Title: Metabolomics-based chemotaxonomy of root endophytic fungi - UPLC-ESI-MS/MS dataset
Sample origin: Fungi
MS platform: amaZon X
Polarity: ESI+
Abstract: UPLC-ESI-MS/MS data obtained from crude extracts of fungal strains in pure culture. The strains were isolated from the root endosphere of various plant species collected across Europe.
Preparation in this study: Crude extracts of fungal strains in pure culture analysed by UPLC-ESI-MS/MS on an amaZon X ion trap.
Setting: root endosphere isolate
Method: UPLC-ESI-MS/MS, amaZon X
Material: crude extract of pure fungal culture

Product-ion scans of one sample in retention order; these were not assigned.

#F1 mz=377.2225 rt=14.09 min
157.086:58 159.067:65 171.118:36 197.159:34 209.098:22 223.116:33 249.132:59 250.163:25 251.107:81 252.131:22 253.120:50 291.168:20 293.180:100 307.207:28

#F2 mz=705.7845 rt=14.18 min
409.253:25 447.211:17 448.210:13 463.274:24 559.313:14 575.301:35 576.331:14 577.323:100 578.375:34 617.372:18 670.386:20 687.455:17 688.377:17 703.462:30

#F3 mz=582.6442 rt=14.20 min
177.205:6 259.201:15 276.249:15 277.232:6 294.261:100 295.256:15 295.991:7 479.315:9 480.304:8 546.388:13 547.438:9 564.358:23 565.217:7 566.249:10

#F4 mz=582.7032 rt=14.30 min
294.235:100 295.229:20 358.268:10 469.205:16 471.314:17 509.251:13 521.209:11 546.390:11 547.259:14 563.304:16 564.374:54 565.395:22 566.296:12 566.478:12

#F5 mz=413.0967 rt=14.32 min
170.942:11 172.103:8 227.124:8 268.078:7 269.206:16 271.149:9 285.257:8 301.127:38 302.094:14 323.272:7 375.292:13 393.277:100 394.284:38 395.291:17

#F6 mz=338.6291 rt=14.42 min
121.121:10 123.104:6 135.091:15 149.118:9 163.109:8 177.127:10 191.181:11 207.103:6 226.160:6 247.162:6 303.270:100 304.279:12 321.247:89 322.334:16

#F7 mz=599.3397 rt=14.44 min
296.124:100 297.127:98 298.102:43 299.135:25 314.115:18 315.094:14 418.341:9 555.229:16 561.321:62 579.280:49 580.296:28 581.282:11 582.304:9 595.318:14

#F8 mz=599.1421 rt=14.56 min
296.119:100 297.107:83 298.113:22 299.089:8 314.105:7 315.040:7 371.129:7 432.222:10 555.256:7 561.300:34 561.427:6 562.322:11 579.328:45 580.334:11

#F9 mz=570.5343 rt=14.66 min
184.194:3 196.053:3 296.107:100 297.066:10 314.136:8 371.089:3 371.241:3 507.282:4 511.229:4 513.350:13 523.350:4 552.942:3 553.331:5 554.442:3

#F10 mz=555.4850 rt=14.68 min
355.218:7 371.177:13 453.210:6 467.168:10 492.160:9 493.200:18 509.421:6 511.293:100 512.122:7 512.339:18 513.104:6 527.421:6 536.300:10 537.171:8

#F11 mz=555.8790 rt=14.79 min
311.209:31 327.190:24 405.165:35 469.334:22 472.239:25 509.147:35 511.254:100 512.287:33 536.211:19 536.512:40 537.150:20 537.361:35 538.297:32 539.468:26

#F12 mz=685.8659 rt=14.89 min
365.116:23 514.182:19 599.159:61 599.301:18 633.209:17 640.273:100 641.219:26 643.284:31 651.458:23 666.546:25 668.340:32 669.337:19 683.321:31 683.576:26

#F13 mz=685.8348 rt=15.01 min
196.116:38 333.804:22 417.084:28 447.657:23 515.240:39 599.285:66 600.115:22 640.301:100 641.290:42 643.086:40 660.991:39 667.392:35 669.485:23 683.285:20

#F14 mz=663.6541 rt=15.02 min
336.171:4 495.261:25 496.255:17 497.249:5 549.277:7 551.289:98 552.264:37 553.211:3 607.285:100 607.884:2 608.290:30 609.261:2

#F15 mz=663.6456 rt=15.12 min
336.138:12 449.110:2 449.349:3 495.266:31 496.247:19 497.236:4 549.271:20 550.234:4 551.293:90 552.287:30 553.214:3 607.311:100 608.323:31 609.362:3

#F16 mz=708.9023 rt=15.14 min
551.207:3 607.324:34 608.331:19 609.335:3 663.428:100 664.353:36 665.367:4

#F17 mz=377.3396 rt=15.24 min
183.109:12 197.100:8 237.139:9 249.121:9 251.151:42 252.186:11 253.167:21 279.135:8 283.279:15 293.201:100 294.175:15 297.176:15 307.196:20 335.266:8

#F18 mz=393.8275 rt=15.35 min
134.139:17 199.054:5 225.190:4 227.077:6 251.071:5 267.141:17 268.132:100 269.167:34 291.202:5 309.221:7 322.287:6 323.275:9 335.230:12 375.172:5

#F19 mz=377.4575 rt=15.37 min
183.074:9 197.103:11 211.124:8 213.160:8 227.138:9 237.070:8 251.106:35 252.146:10 253.124:17 283.202:14 293.193:100 294.164:20 297.231:15 307.168:26

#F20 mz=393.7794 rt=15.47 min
134.086:24 199.103:10 211.100:7 213.076:6 251.102:10 267.140:26 268.121:100 269.133:42 322.206:7 323.219:13 335.233:16 337.148:8 349.092:6 375.228:8

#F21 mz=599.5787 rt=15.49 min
207.960:3 296.076:100 297.053:10 314.155:6 349.118:18 423.116:4 459.274:4 493.206:4 531.321:3 555.199:18 556.196:4 579.521:3 579.840:5 582.348:5

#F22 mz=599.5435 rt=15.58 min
296.090:100 317.041:18 349.228:23 415.127:19 433.254:25 493.262:22 511.141:49 555.287:96 566.202:17 580.444:29 581.207:20 581.412:23 582.398:20 597.413:21

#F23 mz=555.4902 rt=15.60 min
287.167:19 291.171:31 311.331:23 313.139:21 327.108:31 371.201:77 467.240:43 509.206:40 511.190:100 512.171:29 537.247:28 538.449:31 539.345:24 553.292:25

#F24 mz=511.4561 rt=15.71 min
283.139:69 284.097:30 327.150:46 343.113:31 371.142:38 441.173:100 442.191:34 454.204:29 465.269:28 467.176:51 493.241:50 494.328:29 495.303:46 507.330:65

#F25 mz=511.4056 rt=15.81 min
256.214:43 261.274:38 283.104:90 327.063:77 343.128:74 371.133:58 423.249:46 441.171:46 442.215:45 465.256:80 467.196:100 491.349:46 492.273:40 495.232:63

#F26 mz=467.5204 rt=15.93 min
191.169:33 239.017:68 259.041:27 283.147:69 354.942:47 421.210:48 422.296:32 423.032:55 423.332:28 448.228:36 449.129:31 449.441:27 450.393:37 451.296:100

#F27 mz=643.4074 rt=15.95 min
361.103:17 429.235:24 473.174:100 474.143:54 475.091:53 511.196:20 555.257:31 556.269:37 557.158:18 599.149:48 599.331:23 627.517:25 639.297:30 641.519:52

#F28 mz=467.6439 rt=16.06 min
198.827:23 226.249:24 239.119:100 259.009:48 283.138:52 284.336:29 335.047:22 409.373:36 421.356:72 423.149:43 426.478:26 449.180:23 450.336:44 451.189:75

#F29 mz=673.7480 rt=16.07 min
335.227:22 336.140:5 391.232:19 504.365:8 543.377:43 544.361:100 545.358:25 561.347:41 562.386:6 585.376:60 586.347:26 601.423:5 655.437:56 656.433:36

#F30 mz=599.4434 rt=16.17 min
330.918:25 405.138:30 433.231:100 449.198:27 467.276:18 469.179:26 512.141:41 526.582:19 537.117:36 540.518:21 555.205:61 572.633:33 572.988:21 597.383:40

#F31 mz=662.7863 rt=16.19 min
218.098:13 236.102:4 336.144:95 337.122:13 354.155:9 449.203:27 450.190:8 467.236:5 495.312:4 511.203:5 535.310:6 549.255:100 550.225:28 551.308:11

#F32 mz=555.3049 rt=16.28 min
169.053:13 317.170:25 327.106:32 371.092:20 423.300:17 426.334:14 486.536:19 507.429:22 509.084:16 511.196:100 536.122:13 537.350:43 540.898:14 553.438:25

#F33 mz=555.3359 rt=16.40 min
312.933:26 313.072:24 327.154:59 337.047:27 371.131:35 423.140:24 449.277:32 453.052:25 493.223:27 509.147:30 511.133:100 512.263:59 537.275:53 538.358:31

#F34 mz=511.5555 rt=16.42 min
256.232:46 283.151:100 303.129:26 327.150:80 343.036:45 371.198:27 449.192:23 465.273:24 467.162:82 492.420:26 493.378:35 494.327:37 495.235:71 507.309:96

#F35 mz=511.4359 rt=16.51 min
176.986:27 256.253:55 283.121:100 287.116:27 327.082:73 343.111:65 448.240:28 464.994:27 465.359:39 467.242:62 468.189:28 493.127:66 495.332:81 496.371:26

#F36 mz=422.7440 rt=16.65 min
134.118:17 148.064:13 162.061:2 195.061:3 296.210:3 322.226:10 323.299:4 336.240:100 337.229:33 338.239:7 350.248:9 351.299:6 364.268:6 377.198:5

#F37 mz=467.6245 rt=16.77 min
177.104:20 239.069:45 245.119:23 283.081:45 319.209:20 355.022:40 377.732:23 401.120:28 409.358:26 421.247:100 423.153:27 432.275:20 449.437:77 451.295:84

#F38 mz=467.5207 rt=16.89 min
215.083:23 239.094:90 259.084:39 283.133:40 311.077:25 337.175:49 354.941:25 421.237:100 422.251:33 423.232:56 424.224:44 448.414:24 449.195:40 451.271:85

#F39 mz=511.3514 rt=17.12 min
227.196:31 256.240:29 283.112:100 303.048:26 343.139:76 344.162:27 464.981:28 465.346:51 467.185:55 491.427:57 492.548:25 492.959:24 493.247:55 494.486:24

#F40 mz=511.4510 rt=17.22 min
259.078:20 283.199:100 327.180:27 343.051:41 371.123:24 423.228:19 447.199:19 449.149:25 465.283:26 467.239:71 491.345:48 492.406:49 493.381:50 495.338:55

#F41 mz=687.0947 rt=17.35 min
196.063:9 214.107:5 417.096:11 429.009:6 430.016:5 581.275:6 600.273:10 601.325:6 640.275:100 641.295:31 642.370:10 643.287:14 668.359:18 685.400:7

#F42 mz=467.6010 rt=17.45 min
239.106:84 259.066:42 283.190:52 296.198:29 300.718:26 326.171:32 354.983:53 357.206:24 385.147:33 394.136:24 405.179:28 421.267:100 423.209:100 451.246:86

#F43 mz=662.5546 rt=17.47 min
218.071:16 219.077:4 236.046:4 336.120:84 337.203:14 338.139:5 354.135:6 449.218:28 450.187:8 511.182:6 543.379:4 549.227:100 550.233:22 551.271:6

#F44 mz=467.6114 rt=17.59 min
175.076:31 239.145:89 259.060:42 283.069:100 296.337:29 367.211:24 398.179:24 421.004:30 421.309:41 423.097:58 425.709:23 449.272:69 451.254:68 464.174:35

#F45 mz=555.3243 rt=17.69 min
199.003:35 243.046:45 297.309:95 300.185:45 327.074:55 387.212:37 452.147:38 483.138:37 508.459:29 509.280:42 510.241:39 511.257:100 537.305:29 538.443:88

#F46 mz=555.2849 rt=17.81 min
296.272:61 297.211:73 298.256:25 300.249:33 371.160:25 481.274:26 511.219:100 526.127:26 537.168:35 538.370:76 538.560:25 539.601:28 540.417:32 544.770:26

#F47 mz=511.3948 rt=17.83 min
283.263:56 303.091:26 327.203:35 375.082:31 377.293:29 423.176:32 466.303:26 467.204:100 468.344:24 489.785:62 491.300:24 493.266:61 495.167:24 505.465:29

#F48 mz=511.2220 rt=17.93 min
254.189:46 256.224:65 283.145:42 288.803:35 377.307:37 449.157:35 464.479:100 486.707:35 488.834:52 492.287:61 495.206:41 495.435:48 500.697:43 509.267:66

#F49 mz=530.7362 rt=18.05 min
149.050:2 189.066:4 207.051:4 217.170:3 219.161:4 232.151:3 417.248:3 459.351:12 460.335:3 474.331:3 487.402:2 515.437:100 516.424:34 517.380:4

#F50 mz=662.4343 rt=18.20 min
218.082:10 336.139:100 337.124:17 338.218:7 354.116:6 449.229:44 450.213:7 467.242:5 495.251:16 549.250:99 550.274:20 551.290:17 607.386:14 615.254:7

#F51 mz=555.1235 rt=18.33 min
282.112:25 296.219:74 297.240:37 486.085:27 510.079:29 511.206:100 512.149:24 533.531:52 535.381:31 536.314:29 537.157:40 539.025:52 545.225:27 552.109:26

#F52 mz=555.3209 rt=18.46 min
297.272:53 456.102:28 467.182:47 478.985:40 490.709:36 493.155:37 495.877:26 511.217:100 525.236:34 525.985:28 536.257:46 539.009:31 544.649:67 545.335:40

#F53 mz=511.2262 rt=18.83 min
449.119:65 465.973:55 467.194:91 487.028:66 488.546:87 489.769:50 490.309:66 490.812:50 492.031:83 492.867:67 493.396:100 499.923:64 502.814:68 503.963:49

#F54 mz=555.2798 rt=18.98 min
361.843:46 467.110:59 474.575:40 491.341:35 493.188:60 496.730:51 497.210:36 499.212:45 509.221:42 511.178:100 527.196:46 536.109:84 548.556:40 553.702:39

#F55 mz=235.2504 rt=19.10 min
131.079:16 137.928:22 151.013:17 159.109:25 173.187:30 176.074:23 185.024:14 189.056:70 191.106:100 192.996:18 205.111:16 208.084:12 217.058:72 218.022:14

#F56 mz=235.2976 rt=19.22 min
151.084:52 159.022:27 160.928:49 165.027:65 173.061:47 185.027:53 189.002:100 190.022:24 191.160:66 191.928:20 193.025:79 203.147:76 207.066:55 217.020:59

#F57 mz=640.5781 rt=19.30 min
196.093:100 214.051:50 232.024:8 314.070:7 427.186:10 527.087:16 527.321:23 528.135:15 600.430:9 612.099:11 612.318:15 613.354:8 622.211:16 622.344:7

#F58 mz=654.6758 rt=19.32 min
196.091:100 197.081:21 210.096:78 211.171:10 214.075:42 228.075:22 427.221:15 441.304:27 527.311:30 528.119:16 541.324:43 542.198:17 619.772:8 626.347:11

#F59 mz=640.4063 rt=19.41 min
196.078:100 196.973:12 214.081:41 427.307:30 486.885:11 527.259:57 528.206:19 612.272:20 613.242:16 616.929:18 620.241:13 621.924:11 622.309:82 634.586:13
